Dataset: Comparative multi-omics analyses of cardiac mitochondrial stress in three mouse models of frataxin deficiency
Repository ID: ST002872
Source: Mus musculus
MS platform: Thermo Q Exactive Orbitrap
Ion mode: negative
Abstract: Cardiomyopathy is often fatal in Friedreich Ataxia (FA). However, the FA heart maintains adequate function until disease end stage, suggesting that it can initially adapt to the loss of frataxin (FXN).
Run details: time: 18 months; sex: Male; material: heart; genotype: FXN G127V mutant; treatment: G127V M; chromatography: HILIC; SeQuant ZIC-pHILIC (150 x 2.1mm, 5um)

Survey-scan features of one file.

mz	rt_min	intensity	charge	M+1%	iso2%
193.062	9.63	1.2e4	-	-	-
421.001	9.63	1.2e4	-	-	-
223.020	9.65	9.7e4	-	-	-
99.006	9.65	8.8e4	-	-	-
181.009	9.65	2.8e4	-	-	-
178.973	9.65	2.2e4	-	-	-
806.130	9.65	2.1e4	-	-	-
166.062	9.65	1.5e4	-	-	-
200.056	9.65	1.4e4	-	-	-
191.010	9.65	1.3e4	-	-	-
253.031	9.65	1.2e4	-	-	-
171.041	9.65	1.2e4	-	-	-
89.030	9.67	2.1e4	-	-	-
125.900	9.67	1.7e4	-	-	-
186.041	9.67	1.2e4	-	-	-
116.928	9.69	8.1e4	-	-	-
135.945	9.69	3.0e4	-	-	-
188.056	9.69	1.9e4	-	-	-
244.985	9.69	1.3e4	-	-	-
154.034	9.69	1.3e4	-	-	-
132.057	9.69	1.2e4	-	-	-
784.149	9.72	1.0e5	1	34	-
134.895	9.72	9.3e4	-	-	-
253.093	9.72	4.8e4	-	-	-
89.002	9.72	4.1e4	-	-	-
391.571	9.72	2.1e4	-	-	-
153.067	9.72	1.6e4	-	-	-
302.073	9.74	2.5e4	-	-	-
275.054	9.74	2.0e4	-	-	-
190.051	9.74	1.8e4	-	-	-
165.055	9.74	1.8e4	-	-	-
294.083	9.74	1.2e4	-	-	-
137.940	9.74	1.2e4	-	-	-
183.041	9.74	1.1e4	-	-	-
243.062	9.74	1.0e4	-	-	-
294.069	9.76	4.7e4	-	-	-
370.054	9.76	4.0e4	-	-	-
132.038	9.76	2.0e4	-	-	-
270.065	9.76	1.6e4	-	-	-
175.051	9.76	1.4e4	-	-	-
193.024	9.76	1.2e4	-	-	-
187.097	9.78	7.1e4	-	-	-
152.044	9.78	5.4e4	-	-	-
163.061	9.78	4.9e4	-	-	-
190.018	9.78	4.0e4	-	-	-
192.023	9.78	3.8e4	-	-	-
213.068	9.78	2.9e4	-	-	-
212.053	9.78	1.9e4	-	-	-
138.002	9.78	1.1e4	-	-	-
436.164	9.80	7.9e4	-	-	-
274.177	9.80	5.6e4	-	-	-
228.030	9.80	1.8e4	-	-	-
310.114	9.82	7.8e4	-	-	-
211.039	9.82	6.5e4	-	-	-
366.108	9.82	4.4e4	-	-	-
419.178	9.82	3.9e4	-	-	-
116.934	9.82	3.1e4	-	-	-
182.009	9.82	2.5e4	-	-	-
341.150	9.82	2.3e4	-	-	-
368.108	9.82	2.2e4	-	-	-
111.028	9.82	1.8e4	-	-	-
156.001	9.82	1.5e4	-	-	-
191.046	9.82	1.3e4	-	-	-
149.045	9.84	1.0e5	-	-	-
430.147	9.84	6.1e4	-	-	-
299.087	9.84	2.8e4	-	-	-
211.084	9.84	2.5e4	-	-	-
192.051	9.84	1.8e4	-	-	-
160.025	9.84	1.7e4	-	-	-
263.035	9.84	1.5e4	-	-	-
414.170	9.86	5.8e4	-	-	-
388.168	9.86	4.8e4	-	-	-
89.003	9.86	3.6e4	-	-	-
302.101	9.86	2.8e4	-	-	-
162.041	9.86	2.4e4	-	-	-
138.031	9.88	5.3e4	-	-	-
649.303	9.88	4.5e4	-	-	-
343.122	9.88	3.9e4	-	-	-
203.104	9.88	2.8e4	-	-	-
238.050	9.88	2.3e4	-	-	-
88.047	9.88	2.2e4	-	-	-
88.030	9.88	2.1e4	-	-	-
143.054	9.88	2.1e4	-	-	-
116.043	9.88	2.0e4	-	-	-
518.234	9.88	1.8e4	-	-	-
284.267	9.88	1.7e4	-	-	-
188.035	9.88	1.7e4	-	-	-
292.072	9.90	5.5e4	-	-	-
115.015	9.90	5.2e4	-	-	-
180.041	9.90	4.0e4	-	-	-
136.015	9.90	3.0e4	-	-	-
228.039	9.90	2.5e4	-	-	-
218.103	9.90	2.1e4	-	-	-
125.900	9.90	2.0e4	-	-	-
195.041	9.90	1.9e4	-	-	-
160.040	9.90	1.8e4	-	-	-
166.026	9.90	1.4e4	-	-	-
206.030	9.92	7.5e4	-	-	-
124.999	9.92	6.6e4	-	-	-
690.316	9.92	6.4e4	1	26	-
272.074	9.92	6.2e4	-	-	-
189.088	9.92	5.0e4	-	-	-
559.246	9.92	3.5e4	-	-	-
692.286	9.92	2.3e4	-	-	-
123.028	9.92	2.2e4	-	-	-
121.041	9.92	1.8e4	-	-	-
297.108	9.94	1.1e5	-	-	-
168.036	9.94	1.1e5	-	-	-
89.037	9.94	9.9e4	-	-	-
122.976	9.94	8.8e4	-	-	-
190.072	9.94	6.5e4	-	-	-
359.099	9.94	5.9e4	-	-	-
228.064	9.94	4.3e4	-	-	-
112.046	9.94	3.7e4	-	-	-
141.980	9.94	2.8e4	-	-	-
96.987	9.94	2.4e4	-	-	-
204.030	9.94	2.2e4	-	-	-
111.045	9.94	2.0e4	-	-	-
168.005	9.94	1.9e4	-	-	-
167.042	9.94	1.7e4	-	-	-
205.025	9.94	1.6e4	-	-	-
215.092	9.94	1.5e4	-	-	-
145.062	9.96	8.2e4	-	-	-
103.004	9.96	5.0e4	-	-	-
97.028	9.96	4.7e4	-	-	-
212.023	9.96	3.0e4	-	-	-
169.050	9.96	2.6e4	-	-	-
586.095	9.96	2.5e4	-	-	-
162.056	9.96	2.1e4	-	-	-
113.026	9.96	1.2e4	-	-	-
130.055	9.98	1.0e5	-	-	-
916.477	9.98	9.0e4	1	34	-
130.024	9.98	8.4e4	-	-	-
189.040	9.98	3.0e4	-	-	-
158.057	9.98	2.6e4	-	-	-
692.314	9.98	2.3e4	-	-	-
265.104	9.98	1.8e4	-	-	-
130.101	10.00	1.1e5	-	-	-
132.030	10.00	7.4e4	-	-	-
130.054	10.00	4.0e4	-	-	-
262.128	10.00	3.9e4	-	-	-
139.023	10.00	2.7e4	-	-	-
181.025	10.00	2.4e4	-	-	-
114.002	10.00	2.0e4	-	-	-
288.051	10.02	1.1e5	-	-	-
209.030	10.02	1.0e5	-	-	-
130.068	10.02	9.4e4	-	-	-
311.129	10.02	6.5e4	-	-	-
112.047	10.02	6.4e4	-	-	-
135.050	10.02	5.2e4	-	-	-
676.321	10.02	4.3e4	-	-	-
169.062	10.02	3.8e4	-	-	-
196.061	10.02	2.5e4	-	-	-
150.042	10.02	2.4e4	-	-	-
145.087	10.02	2.4e4	-	-	-
172.025	10.02	2.2e4	-	-	-
138.028	10.02	1.9e4	-	-	-
112.047	10.04	9.4e4	-	-	-
88.018	10.04	8.0e4	-	-	-
130.042	10.04	6.8e4	-	-	-
174.041	10.04	5.3e4	-	-	-
118.046	10.04	4.6e4	-	-	-
249.120	10.04	4.5e4	-	-	-
96.020	10.04	3.2e4	-	-	-
172.098	10.04	2.3e4	-	-	-
88.062	10.06	7.4e4	-	-	-
118.055	10.06	6.5e4	-	-	-
113.061	10.06	3.9e4	-	-	-
310.078	10.06	3.4e4	-	-	-
119.047	10.06	2.4e4	-	-	-
88.046	10.06	2.4e4	-	-	-
256.236	10.06	2.4e4	-	-	-
171.041	10.06	2.1e4	-	-	-
154.055	10.08	8.4e4	-	-	-
98.007	10.08	8.2e4	-	-	-
490.220	10.08	3.4e4	-	-	-
176.056	10.08	3.1e4	-	-	-
154.011	10.08	2.7e4	-	-	-
285.132	10.08	2.4e4	-	-	-
114.030	10.08	2.1e4	-	-	-
154.993	10.08	1.8e4	-	-	-
72.009	10.10	1.0e5	-	-	-
89.021	10.10	7.7e4	-	-	-
209.066	10.10	7.3e4	-	-	-
299.105	10.10	3.5e4	-	-	-
177.032	10.10	2.7e4	-	-	-
112.987	10.10	2.4e4	-	-	-
807.389	10.10	2.0e4	-	-	-
241.092	10.10	1.9e4	-	-	-
169.007	10.12	9.0e4	-	-	-
545.253	10.12	3.7e4	-	-	-
110.072	10.12	3.3e4	-	-	-
144.038	10.12	2.5e4	-	-	-
159.041	10.12	2.5e4	-	-	-
253.987	10.12	2.5e4	-	-	-
128.030	10.12	1.9e4	-	-	-
170.082	10.12	1.5e4	-	-	-
215.039	10.14	6.3e4	-	-	-
436.164	10.14	4.7e4	-	-	-
108.020	10.14	4.5e4	-	-	-
